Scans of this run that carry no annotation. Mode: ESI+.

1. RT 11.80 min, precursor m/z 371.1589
{"peakList": [[324.3257, 100], [135.1167, 79], [289.1784, 64], [185.1201, 62], [294.1616, 56], [121.0611, 55], [237.1387, 55], [179.1090, 53], [255.2237, 53], [333.2015, 53], [225.1505, 52], [167.1039, 49], [257.1383, 49], [282.2814, 49], [353.9778, 49], [258.1191, 48], [271.1014, 47], [284.2578, 47], [312.1385, 47], [283.2687, 45], [328.3544, 44], [369.4215, 42]]}

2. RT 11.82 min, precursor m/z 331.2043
{"peakList": [[331.2086, 100], [329.1910, 24], [273.1519, 17], [193.0852, 17], [191.0681, 15], [234.1196, 14], [219.1140, 13], [107.0924, 13], [286.2110, 13], [312.2231, 13], [220.9800, 11], [265.1439, 11], [323.2638, 11], [161.1325, 11], [195.0976, 11], [273.1273, 11], [190.1201, 10], [329.2893, 10], [125.9381, 9], [141.8976, 9], [304.1587, 7], [329.3218, 7]]}

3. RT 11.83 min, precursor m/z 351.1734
{"peakList": [[349.1784, 100], [279.1302, 47], [121.1006, 45], [109.1017, 40], [165.0494, 40], [253.1390, 40], [129.0914, 38], [291.1449, 38], [278.1833, 38], [204.1409, 37], [207.1550, 37], [238.1102, 37], [123.0445, 36], [238.1514, 36], [295.1457, 36], [173.1317, 35], [221.0894, 35], [163.0736, 34], [292.1619, 33], [158.9620, 32], [303.1251, 32], [333.1617, 32]]}

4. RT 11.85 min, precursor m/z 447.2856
{"peakList": [[447.2904, 100], [445.3279, 24], [445.2767, 21], [445.3645, 21], [389.3182, 12], [237.1453, 12], [387.3388, 11], [321.2134, 9], [359.1877, 9], [399.2345, 9], [158.9665, 9], [151.0382, 9], [107.9667, 8], [221.1171, 8], [226.9595, 8], [444.3041, 8], [360.2863, 8], [220.9300, 8], [121.0876, 8], [158.8994, 8], [235.1236, 8], [125.1065, 8]]}

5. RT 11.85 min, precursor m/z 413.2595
{"peakList": [[371.1631, 100], [130.1589, 41], [315.1635, 40], [171.0041, 38], [209.0840, 38], [230.9186, 38], [284.2953, 37], [229.1496, 35], [301.2157, 35], [339.0443, 34], [390.1683, 34], [357.2345, 33], [392.2666, 33], [111.1173, 32], [168.1117, 32], [345.1257, 32], [348.2536, 32], [140.0521, 32], [153.0950, 32], [228.2677, 32], [257.2708, 32], [411.4491, 32]]}

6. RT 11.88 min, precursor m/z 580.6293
{"peakList": [[254.2844, 100], [243.9399, 57], [492.5480, 54], [282.3167, 51], [226.9515, 43], [577.4040, 40], [284.2929, 38], [257.2656, 36], [158.9622, 35], [453.2884, 31], [562.5913, 31], [279.1686, 29], [206.1338, 28], [283.3155, 24], [277.2979, 23], [345.2736, 23], [428.2263, 23], [558.1479, 22], [63.0076, 22], [297.1944, 22], [337.1960, 22], [493.5483, 21]]}

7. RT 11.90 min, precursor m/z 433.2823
{"peakList": [[433.2872, 100], [158.9639, 83], [431.2644, 43], [431.3145, 32], [431.3486, 32], [319.1941, 31], [226.9534, 30], [312.2988, 30], [311.2916, 29], [333.2162, 23], [345.2880, 23], [372.2886, 23], [373.2401, 23], [279.1967, 22], [319.2825, 22], [236.1372, 22], [263.1157, 22], [430.3950, 21], [293.1385, 21], [243.7807, 20], [375.2592, 20], [232.8794, 20]]}

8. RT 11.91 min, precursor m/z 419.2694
{"peakList": [[293.1369, 100], [417.2216, 95], [417.2644, 84], [221.0542, 67], [333.1548, 60], [313.1984, 58], [195.0979, 55], [107.9428, 53], [278.1404, 51], [417.1854, 51], [417.2890, 51], [329.7703, 46], [123.0481, 45], [216.9160, 44], [217.0860, 44], [361.2359, 44], [267.1281, 43], [351.1418, 43], [403.2507, 43], [111.0460, 42], [347.2513, 42], [357.2262, 42]]}

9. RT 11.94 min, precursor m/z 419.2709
{"peakList": [[419.2754, 100], [417.2523, 33], [417.2972, 29], [333.1689, 25], [361.2704, 21], [417.3787, 17], [217.1624, 16], [279.1306, 16], [340.0933, 16], [373.2328, 16], [251.1338, 15], [270.1328, 15], [331.2862, 15], [277.1788, 15], [403.2303, 15], [148.9881, 14], [171.0604, 14], [247.1239, 14], [135.0013, 14], [323.1749, 14], [329.2068, 14], [127.0357, 14]]}

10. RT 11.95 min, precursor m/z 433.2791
{"peakList": [[431.2668, 100], [158.9650, 73], [431.3525, 55], [433.2728, 55], [311.2912, 48], [226.9496, 37], [359.2520, 31], [375.2426, 31], [261.9358, 25], [431.2007, 23], [269.1555, 21], [312.2938, 21], [304.1176, 21], [349.0081, 21], [309.2168, 20], [90.9798, 19], [272.2173, 19], [318.1778, 19], [377.2888, 19], [275.1182, 19], [135.0799, 18], [137.0208, 18]]}

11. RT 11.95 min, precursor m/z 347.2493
{"peakList": [[291.1930, 100], [161.0746, 69], [287.1349, 67], [211.1015, 65], [215.1199, 65], [119.0875, 63], [345.2294, 63], [121.0591, 61], [273.1782, 58], [274.1715, 58], [288.1476, 58], [289.2230, 57], [219.1026, 54], [345.1998, 54], [235.0932, 53], [229.0864, 51], [234.8491, 51], [237.0718, 51], [90.9749, 50], [277.1456, 47], [281.1328, 46], [305.1702, 46]]}

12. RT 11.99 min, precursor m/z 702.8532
{"peakList": [[226.9519, 100], [362.9231, 39], [700.5074, 24], [699.4264, 24], [522.5997, 18], [699.5922, 18], [294.9341, 18], [158.9647, 14], [446.3637, 13], [576.8663, 13], [700.9498, 13], [237.1604, 12], [181.0895, 12], [700.6163, 12], [123.1174, 12], [615.5416, 11], [699.7698, 11], [279.1169, 11], [666.8961, 11], [186.1262, 11], [430.9174, 11], [347.1727, 10]]}

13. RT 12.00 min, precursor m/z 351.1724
{"peakList": [[349.1873, 100], [293.1770, 53], [109.1080, 40], [123.0446, 40], [349.2642, 37], [237.1420, 35], [293.1352, 32], [264.1434, 31], [289.1278, 31], [292.8285, 30], [209.0817, 29], [230.1085, 29], [205.0862, 29], [349.2382, 29], [303.1940, 28], [349.3200, 28], [251.0880, 26], [124.0933, 26], [171.0612, 26], [193.1067, 26], [272.1316, 26], [305.2289, 25]]}

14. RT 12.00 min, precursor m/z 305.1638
{"peakList": [[305.1647, 100], [193.0901, 82], [180.9920, 51], [194.1231, 47], [212.2368, 47], [197.1241, 46], [210.1306, 44], [264.1050, 42], [146.0988, 39], [276.1653, 38], [193.0154, 37], [303.1373, 37], [132.9897, 34], [244.8323, 29], [303.1044, 28], [97.0649, 27], [213.1042, 21], [293.7932, 20]]}

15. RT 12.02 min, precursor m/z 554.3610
{"peakList": [[552.3529, 100], [554.3693, 88], [492.5487, 87], [551.3525, 81], [552.5666, 72], [493.5507, 51], [226.9516, 48], [216.9207, 47], [552.6002, 38], [309.2898, 34], [82.9639, 33], [425.2735, 33], [548.5491, 33], [552.6486, 33], [171.1080, 31], [307.1199, 31], [488.3270, 30], [256.2678, 29], [268.2960, 29], [487.3778, 28], [258.3079, 28], [426.9991, 28]]}

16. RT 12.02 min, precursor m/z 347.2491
{"peakList": [[132.9897, 100], [291.1540, 90], [112.9944, 69], [265.0952, 64], [273.1700, 62], [237.8105, 59], [271.2817, 58], [291.1177, 55], [329.1810, 53], [163.1016, 50], [109.0643, 49], [249.1112, 49], [305.0862, 49], [193.0888, 47], [281.1389, 47], [330.2218, 45], [331.1834, 45], [345.2361, 45], [131.0641, 44], [83.9001, 43], [271.1572, 43], [235.0683, 42]]}

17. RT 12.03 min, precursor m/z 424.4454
{"peakList": [[172.1699, 100], [200.1994, 19], [173.1724, 7], [357.1448, 6], [422.2472, 5]]}

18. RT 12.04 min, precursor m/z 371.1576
{"peakList": [[369.4269, 100], [121.0656, 80], [324.3249, 79], [323.2998, 70], [109.1018, 64], [233.0334, 64], [301.0877, 64], [225.1239, 63], [174.0628, 59], [303.1107, 57], [179.1145, 55], [255.2466, 55], [105.0691, 54], [190.0790, 53], [203.1384, 53], [356.1835, 53], [95.0828, 51], [289.1414, 51], [313.1590, 51], [325.3211, 51], [283.8791, 50], [369.1627, 50]]}

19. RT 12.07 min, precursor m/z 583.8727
{"peakList": [[226.9535, 100], [243.9410, 100], [254.2840, 64], [242.9261, 63], [581.4224, 52], [282.3169, 46], [581.3607, 44], [580.6413, 42], [581.4688, 36], [286.3125, 31], [318.1850, 31], [581.6398, 31], [158.9622, 30], [549.3476, 30], [581.2762, 30], [360.1882, 29], [516.3177, 28], [124.0913, 28], [200.1343, 27], [281.1684, 27], [283.3230, 27], [193.0849, 27]]}

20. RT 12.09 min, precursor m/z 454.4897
{"peakList": [[452.4839, 100], [226.2531, 51], [335.2214, 40], [254.2847, 38], [258.2730, 34], [436.4850, 31], [230.2506, 28], [332.2289, 27], [123.0424, 24], [363.1479, 24], [249.1083, 23], [317.1027, 23], [121.1007, 23], [227.2547, 23], [221.0334, 22], [436.3412, 22], [318.1882, 21], [371.1732, 21], [411.2430, 21], [198.2211, 20], [316.2314, 20], [321.1419, 20]]}

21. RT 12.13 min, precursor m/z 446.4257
{"peakList": [[191.1039, 100], [444.2700, 99], [158.9639, 96], [295.1732, 84], [444.3490, 84], [389.2249, 78], [387.2836, 77], [359.2930, 75], [388.2909, 71], [329.2425, 70], [443.3915, 69], [305.1315, 68], [228.9958, 66], [218.0576, 65], [401.2977, 65], [179.0745, 64], [399.2438, 64], [401.1582, 64], [319.1781, 62], [444.3013, 62], [193.0929, 61], [178.9906, 60]]}

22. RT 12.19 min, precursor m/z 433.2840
{"peakList": [[433.2882, 100], [431.2601, 92], [431.3512, 69], [158.9644, 51], [279.1595, 48], [245.1814, 35], [226.9500, 34], [373.2304, 31], [431.2167, 30], [375.3252, 27], [375.2475, 26], [334.1583, 25], [375.1847, 25], [165.1647, 22], [208.1361, 22], [229.1104, 22], [373.2689, 22], [312.2973, 21], [375.2953, 21], [387.1429, 21], [372.1814, 20], [418.2841, 20]]}

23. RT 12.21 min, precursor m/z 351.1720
{"peakList": [[185.1123, 100], [107.0864, 73], [291.1599, 70], [265.1313, 66], [98.9784, 65], [181.0457, 60], [283.1286, 60], [349.1959, 60], [263.1300, 57], [90.9787, 53], [223.0920, 51], [221.1164, 49], [253.1077, 47], [271.0789, 45], [211.1043, 43], [179.0694, 41], [149.0172, 40], [237.0656, 40], [287.2022, 40], [304.2008, 40], [152.0821, 39], [279.1073, 39]]}

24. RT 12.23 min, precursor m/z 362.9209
{"peakList": [[361.2700, 100], [226.9536, 39], [361.2327, 38], [223.0977, 14], [158.9636, 13], [209.0777, 12], [360.3589, 12], [293.1353, 11], [230.1599, 10], [125.0174, 10], [138.0617, 10], [302.1931, 10], [331.1233, 10], [361.1277, 10], [164.1099, 9], [343.1612, 9], [307.1271, 9], [333.8562, 9], [297.1703, 9], [325.1778, 9], [191.0269, 9], [209.1509, 9]]}

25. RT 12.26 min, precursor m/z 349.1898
{"peakList": [[347.2080, 100], [221.9485, 53], [349.1871, 47], [202.0985, 41], [347.2627, 41], [121.0984, 40], [161.0895, 39], [219.1081, 37], [58.9882, 36], [263.1221, 33], [293.1521, 33], [318.0885, 32], [235.1263, 31], [291.1211, 31], [347.3029, 31], [122.0332, 30], [292.1136, 30], [333.1435, 30], [289.1649, 30], [347.1434, 29], [177.0161, 28], [202.0245, 28]]}

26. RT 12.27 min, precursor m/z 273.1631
{"peakList": [[273.1648, 100], [179.1570, 46], [159.0749, 40], [256.2739, 38], [187.0941, 38], [151.8610, 37], [271.2227, 35], [232.2055, 33], [147.1181, 32], [172.1092, 31], [106.0875, 29], [139.0034, 29], [125.0952, 27], [255.7519, 27], [168.0779, 26], [182.0968, 26], [169.1220, 24], [242.1797, 23], [185.1147, 20], [224.1482, 20], [139.0198, 20], [163.9287, 17]]}

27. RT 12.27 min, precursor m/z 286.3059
{"peakList": [[284.3334, 100], [152.0720, 46], [229.1252, 45], [109.0996, 43], [258.1160, 43], [201.1065, 42], [97.1021, 40], [224.1429, 39], [187.0288, 38], [284.2143, 37], [224.1065, 32], [123.1566, 20], [223.0024, 19], [162.8335, 5]]}

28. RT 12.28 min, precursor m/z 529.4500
{"peakList": [[529.4566, 100], [526.5909, 44], [527.4436, 37], [527.4002, 31], [526.5523, 28], [395.2044, 27], [473.3284, 26], [242.9206, 26], [132.9874, 23], [527.0270, 20], [417.3438, 19], [471.3789, 19], [527.3527, 19], [324.1411, 18], [263.1231, 18], [463.2603, 18], [473.2836, 18], [525.8533, 18], [527.8635, 18], [220.9385, 17], [305.1349, 17], [323.1600, 17]]}

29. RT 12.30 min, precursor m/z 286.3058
{"peakList": [[284.3325, 100], [172.1144, 46], [269.2073, 43], [137.0964, 39], [146.0939, 39], [225.1327, 39], [119.0830, 37], [113.0600, 36], [205.0947, 35], [201.0783, 29], [111.0815, 25], [183.1781, 25], [168.1786, 11], [188.0373, 11], [153.0628, 10]]}

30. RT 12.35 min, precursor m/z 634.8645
{"peakList": [[226.9496, 100], [158.9640, 28], [335.2103, 14], [631.5027, 14], [631.2700, 14], [459.4308, 13], [433.2862, 13], [465.1782, 13], [263.1222, 13], [291.2027, 13], [371.1757, 13], [181.0820, 12], [305.1732, 12], [399.2150, 12], [227.9596, 12], [353.2070, 12], [447.2093, 12], [177.1645, 12], [616.6185, 12], [337.2029, 11], [480.4204, 11], [193.0984, 11]]}

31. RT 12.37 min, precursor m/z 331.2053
{"peakList": [[331.2090, 100], [109.0685, 27], [107.9716, 26], [169.0910, 25], [136.0484, 23], [149.1069, 23], [263.1350, 22], [269.2618, 22], [273.1273, 22], [110.1040, 21], [123.0809, 21], [232.7912, 19], [289.1750, 18], [296.3402, 16], [301.1427, 16], [193.0900, 16], [173.0557, 15], [329.2207, 15], [183.0596, 15], [264.1369, 15], [215.1283, 14], [277.1385, 13]]}

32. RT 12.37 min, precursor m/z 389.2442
{"peakList": [[387.2355, 100], [387.2465, 79], [296.3265, 55], [345.1585, 54], [177.1353, 50], [293.1725, 50], [331.2173, 50], [263.1253, 49], [275.1672, 49], [280.8053, 49], [205.0833, 48], [333.2028, 47], [106.9503, 46], [123.0865, 46], [251.0911, 46], [279.1967, 46], [319.1899, 46], [347.2954, 46], [292.1102, 45], [341.1976, 45], [345.2435, 43], [130.1587, 42]]}

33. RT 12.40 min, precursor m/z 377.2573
{"peakList": [[375.2439, 100], [375.1974, 33], [207.1035, 26], [315.1950, 22], [173.0191, 20], [240.1306, 20], [217.1621, 19], [153.0136, 18], [217.1210, 18], [291.2231, 18], [315.1137, 18], [335.1702, 18], [307.1793, 17], [361.1591, 16], [234.0350, 16], [193.0901, 15], [203.1099, 15], [289.1345, 15], [295.1902, 15], [308.2267, 15], [132.0092, 15], [134.0961, 15]]}

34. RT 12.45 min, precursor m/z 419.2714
{"peakList": [[417.2516, 100], [401.2925, 58], [361.2350, 54], [263.0899, 51], [245.1158, 46], [359.2308, 45], [151.0747, 43], [261.1450, 42], [333.2526, 42], [416.8602, 42], [417.2895, 42], [289.1853, 41], [97.0609, 41], [346.2651, 40], [333.2054, 39], [283.2589, 38], [417.3564, 38], [223.0887, 38], [363.2627, 37], [155.0689, 35], [194.0898, 35], [231.8478, 35]]}

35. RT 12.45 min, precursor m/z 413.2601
{"peakList": [[371.1597, 100], [411.2711, 92], [149.1288, 85], [123.1140, 80], [347.2621, 77], [145.0182, 76], [109.0997, 73], [386.3597, 73], [177.1645, 71], [205.0377, 71], [357.1720, 71], [399.3025, 71], [345.1401, 68], [348.1566, 68], [411.4417, 68], [119.0852, 67], [131.0072, 65], [206.1279, 62], [315.1787, 62], [413.2594, 62], [116.0552, 61], [121.0655, 61]]}

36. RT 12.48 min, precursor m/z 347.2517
{"peakList": [[294.1483, 100], [301.1672, 100], [288.1405, 98], [274.1548, 90], [137.0579, 88], [173.1135, 88], [261.1823, 86], [275.1575, 86], [193.0819, 84], [139.0762, 82], [119.0831, 78], [204.0927, 78], [237.1084, 78], [304.1936, 74], [195.0922, 73], [275.1245, 73], [233.1104, 71], [258.1386, 65], [345.1514, 65], [292.2534, 63], [259.1662, 61], [215.0292, 59]]}

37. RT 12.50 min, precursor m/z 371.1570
{"peakList": [[324.3256, 100], [325.3337, 45], [125.0952, 39], [331.6666, 39], [179.1037, 39], [150.0197, 38], [167.1091, 38], [141.0903, 36], [251.1163, 36], [369.4305, 36], [313.1734, 35], [236.0918, 34], [313.1996, 34], [113.0621, 34], [227.0661, 34], [369.1422, 34], [142.0613, 33], [140.1438, 31], [162.9771, 31], [261.1403, 31], [240.1089, 30], [126.8780, 29]]}

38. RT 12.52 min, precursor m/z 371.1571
{"peakList": [[324.3254, 100], [313.2015, 53], [368.4227, 43], [369.4307, 43], [111.1164, 38], [218.0928, 37], [121.1165, 35], [190.9745, 32], [133.0677, 31], [312.3004, 31], [369.1612, 31], [193.0844, 30], [123.0798, 28], [173.0740, 28], [298.2277, 28], [236.0978, 27], [139.0667, 26], [325.3275, 26], [235.1292, 25], [195.0920, 25], [283.2487, 25], [223.1124, 24]]}

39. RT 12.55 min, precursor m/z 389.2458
{"peakList": [[389.2504, 100], [387.2232, 29], [331.1935, 24], [149.0209, 15], [341.2040, 13], [165.1414, 10], [387.3970, 10], [205.0832, 10], [219.1847, 10], [255.0585, 9], [273.7328, 9], [109.1017, 9], [227.0720, 9], [121.0984, 9], [167.0705, 9], [205.1260, 9], [293.1350, 9], [193.0854, 9], [178.9892, 8], [329.1279, 8], [373.2376, 8], [191.0653, 8]]}

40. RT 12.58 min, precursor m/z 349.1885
{"peakList": [[347.1983, 100], [349.1880, 71], [333.1962, 58], [170.0628, 55], [225.1803, 55], [139.0666, 53], [235.1286, 52], [144.1015, 51], [291.1534, 51], [347.1511, 51], [159.1124, 49], [150.0220, 48], [323.2170, 46], [207.1061, 45], [347.2474, 45], [193.0871, 43], [229.1729, 42], [289.2019, 41], [113.0980, 40], [179.0690, 40], [107.0820, 39], [249.1178, 39]]}

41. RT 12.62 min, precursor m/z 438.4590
{"peakList": [[438.4656, 100], [371.1623, 53], [123.0453, 13], [436.3593, 10], [372.1587, 10], [435.3488, 10], [436.2404, 10], [251.1214, 9], [247.1390, 9], [435.2621, 9], [436.2567, 9], [273.1534, 9], [305.1382, 8], [362.2847, 8], [305.2181, 8], [140.1390, 8], [279.1582, 8], [239.0902, 7], [253.0375, 7], [278.2628, 7], [303.1260, 7], [314.3155, 7]]}

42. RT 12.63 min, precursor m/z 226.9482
{"peakList": [[195.1021, 100], [183.1269, 72], [212.0942, 64], [210.1143, 63], [212.1319, 51], [199.1299, 43]]}

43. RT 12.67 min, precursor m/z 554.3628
{"peakList": [[554.3665, 100], [551.3503, 46], [508.5494, 33], [226.9514, 30], [492.5540, 28], [551.5945, 28], [352.9029, 27], [493.5595, 26], [353.1654, 25], [283.3143, 24], [469.3576, 24], [552.3507, 23], [552.6008, 23], [535.5651, 23], [275.1608, 23], [532.1069, 22], [157.1030, 21], [534.5598, 21], [317.3082, 20], [137.0998, 19], [254.2796, 19], [289.2057, 19]]}

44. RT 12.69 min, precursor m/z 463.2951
{"peakList": [[463.3013, 100], [461.3502, 28], [193.0844, 26], [461.2822, 20], [461.2406, 18], [291.2298, 13], [181.0844, 12], [226.9494, 12], [460.2849, 11], [135.0058, 9], [403.2739, 9], [179.0639, 9], [251.1387, 9], [271.1477, 9], [320.1867, 9], [363.0342, 9], [281.0992, 8], [291.1520, 8], [263.1902, 8], [403.2461, 8], [403.3220, 8], [275.1048, 8]]}

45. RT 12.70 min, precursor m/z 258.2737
{"peakList": [[256.2999, 100], [131.9658, 59], [135.0961, 59], [162.1271, 57], [187.1216, 47], [158.9320, 44], [199.0684, 41], [240.1431, 40], [112.9247, 37], [178.9841, 36], [207.1352, 33], [167.0733, 32], [174.9989, 25], [133.8819, 24], [238.1578, 19], [174.0891, 8]]}

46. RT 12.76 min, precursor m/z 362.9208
{"peakList": [[361.2683, 100], [158.9640, 80], [361.1919, 43], [361.1578, 41], [226.9536, 35], [249.1081, 33], [193.0830, 28], [293.1351, 19], [133.0907, 18], [154.0617, 18], [113.0600, 17], [293.2476, 17], [235.1294, 16], [249.1448, 16], [303.2048, 16], [305.1969, 16], [170.1278, 15], [186.0800, 15], [192.0818, 15], [217.1210, 15], [360.3674, 15], [249.1791, 15]]}

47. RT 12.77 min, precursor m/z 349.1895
{"peakList": [[349.1877, 100], [235.1284, 77], [347.2082, 58], [281.1290, 49], [133.1022, 45], [105.0732, 44], [222.1235, 44], [237.1082, 42], [288.1437, 42], [203.1383, 41], [213.0199, 41], [261.1833, 39], [187.0968, 37], [226.1223, 37], [251.0943, 37], [189.8841, 36], [193.0845, 35], [289.2125, 35], [91.0583, 33], [175.1515, 33], [293.1726, 33], [123.0931, 32]]}

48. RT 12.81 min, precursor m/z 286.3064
{"peakList": [[284.3293, 100], [109.1018, 49], [183.1782, 48], [186.1290, 45], [126.0924, 44], [171.1133, 44], [224.1440, 39], [225.1507, 34], [240.2257, 33], [200.0777, 32], [258.1002, 31], [274.2074, 24], [284.2312, 23], [184.1115, 15], [211.0926, 13]]}

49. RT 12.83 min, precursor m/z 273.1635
{"peakList": [[273.1662, 100], [107.0883, 48], [97.0688, 39], [133.0977, 39], [186.0909, 38], [224.0291, 37], [185.1283, 34], [123.0755, 30], [152.1555, 30], [199.1272, 30], [151.1114, 28], [189.9856, 28], [271.3146, 27], [255.1476, 24], [200.1171, 21], [119.9752, 20], [207.8403, 19], [216.2450, 16], [116.0981, 5]]}

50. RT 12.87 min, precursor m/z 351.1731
{"peakList": [[349.1805, 100], [351.1742, 67], [123.0445, 61], [109.1017, 55], [309.1674, 52], [227.0721, 48], [293.1351, 48], [221.1132, 46], [189.0458, 45], [284.1339, 45], [331.1521, 44], [223.1333, 41], [289.1954, 41], [349.2233, 39], [264.1240, 38], [290.1406, 38], [293.0976, 38], [278.0870, 37], [109.0622, 36], [195.1032, 36], [263.2029, 36], [287.1580, 36]]}

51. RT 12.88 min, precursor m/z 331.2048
{"peakList": [[331.2094, 100], [175.1106, 14], [275.1695, 13], [162.0891, 12], [201.1604, 12], [273.1390, 12], [178.8243, 11], [263.1353, 11], [269.2697, 11], [220.0728, 11], [261.0731, 10], [217.1300, 9], [329.1922, 9], [276.9865, 8], [121.1029, 8], [250.0485, 8], [184.1143, 8], [291.1894, 7], [302.1732, 7], [91.0660, 6], [143.1048, 6], [265.1053, 6]]}

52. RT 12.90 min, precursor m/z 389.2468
{"peakList": [[389.2511, 100], [387.2351, 25], [319.2189, 12], [375.1865, 9], [177.0535, 9], [387.2827, 9], [178.9875, 9], [293.1423, 8], [329.2413, 8], [193.0793, 8], [254.8587, 8], [205.1606, 8], [233.1136, 8], [127.8823, 8], [206.1253, 7], [215.1170, 7], [303.1429, 7], [346.2433, 7], [167.0322, 7], [361.1898, 7], [296.3339, 7], [223.1009, 7]]}

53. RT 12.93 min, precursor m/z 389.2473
{"peakList": [[389.2527, 100], [387.2354, 18], [207.0235, 10], [249.0863, 10], [189.0186, 9], [275.1293, 9], [177.1673, 9], [184.9811, 9], [179.1066, 9], [236.0951, 9], [261.1116, 8], [264.0952, 8], [344.2203, 8], [371.2220, 8], [167.0373, 8], [219.0995, 8], [187.0290, 8], [103.0126, 8], [327.1802, 8], [384.3986, 8], [247.1363, 7], [278.8446, 7]]}

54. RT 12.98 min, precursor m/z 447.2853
{"peakList": [[445.2706, 100], [445.3709, 92], [445.2533, 80], [388.2830, 58], [445.3299, 56], [334.2088, 46], [123.1174, 41], [260.1281, 40], [222.1206, 38], [404.3736, 38], [187.0206, 37], [369.3029, 37], [188.9859, 36], [347.1717, 36], [391.3403, 36], [445.4642, 36], [245.0721, 35], [282.1745, 35], [433.2365, 35], [107.9675, 34], [239.2369, 34], [321.1559, 34]]}

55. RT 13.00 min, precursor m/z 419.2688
{"peakList": [[419.2735, 100], [417.3009, 36], [417.2591, 19], [351.2232, 17], [332.2466, 16], [417.1560, 15], [315.1912, 15], [417.3594, 14], [289.1343, 14], [321.1663, 14], [158.9593, 14], [292.1134, 14], [95.0710, 13], [294.1410, 13], [170.0499, 13], [201.0528, 13], [215.0289, 13], [275.0977, 13], [146.9733, 13], [289.2155, 13], [123.0776, 12], [301.2082, 12]]}

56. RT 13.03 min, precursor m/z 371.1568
{"peakList": [[324.3254, 100], [148.0539, 70], [123.1196, 67], [353.2443, 62], [145.0157, 59], [163.1143, 59], [184.1708, 57], [282.2848, 53], [327.2230, 53], [109.1100, 51], [284.2571, 51], [122.0948, 49], [172.1170, 49], [275.2002, 49], [123.0401, 48], [124.9639, 48], [243.0012, 48], [317.2158, 48], [132.9897, 46], [210.7918, 46], [268.1567, 46], [270.1977, 44]]}

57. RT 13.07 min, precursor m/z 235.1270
{"peakList": [[187.8846, 100], [153.8592, 64], [191.0654, 54], [199.8778, 51], [151.8626, 46], [172.1145, 45], [190.8921, 44], [204.0784, 42], [173.0663, 40], [132.0847, 38], [235.1264, 38], [189.8759, 34], [124.0113, 33], [131.0915, 33], [162.0865, 29], [173.1187, 26]]}

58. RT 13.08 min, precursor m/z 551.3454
{"peakList": [[551.3497, 100], [508.5438, 60], [509.5394, 52], [226.9528, 49], [549.3445, 39], [254.2813, 36], [549.2595, 33], [465.5217, 30], [406.3012, 29], [548.6129, 28], [462.3878, 25], [452.7064, 23], [351.1564, 23], [186.1235, 22], [198.1146, 22], [161.1275, 22], [301.2215, 22], [549.5660, 22], [140.1038, 21], [165.0878, 21], [197.0766, 21], [249.1490, 21]]}

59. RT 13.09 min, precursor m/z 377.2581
{"peakList": [[375.2375, 100], [375.3209, 39], [155.0689, 27], [265.1342, 26], [193.0862, 25], [299.1256, 24], [224.0053, 24], [289.2226, 24], [222.9044, 23], [107.9696, 22], [158.9645, 22], [227.1231, 21], [155.1036, 20], [356.6644, 20], [167.0629, 20], [251.1606, 20], [317.2443, 19], [167.0320, 19], [315.1562, 18], [208.1072, 18], [267.0563, 18], [319.1581, 18]]}

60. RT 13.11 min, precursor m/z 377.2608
{"peakList": [[375.2480, 100], [375.2207, 47], [261.1531, 46], [207.1378, 32], [375.2811, 31], [195.0643, 29], [333.1544, 29], [181.0428, 28], [375.3810, 26], [207.1012, 26], [142.0802, 25], [252.1266, 25], [319.1472, 25], [321.2093, 25], [249.0986, 24], [375.3478, 24], [107.9758, 23], [193.0845, 23], [295.2004, 23], [317.2017, 23], [176.9393, 23], [190.1777, 23]]}

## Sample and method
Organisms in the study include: Acropora, Porites
Mass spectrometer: maXis
Transect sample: B
Extract: 70% methanol
Setting: Malden island
Method: maXis qTOF positive mode
Material: coral or algae tissue disc
Project: Southern Line Islands Coral Interactions metabolome
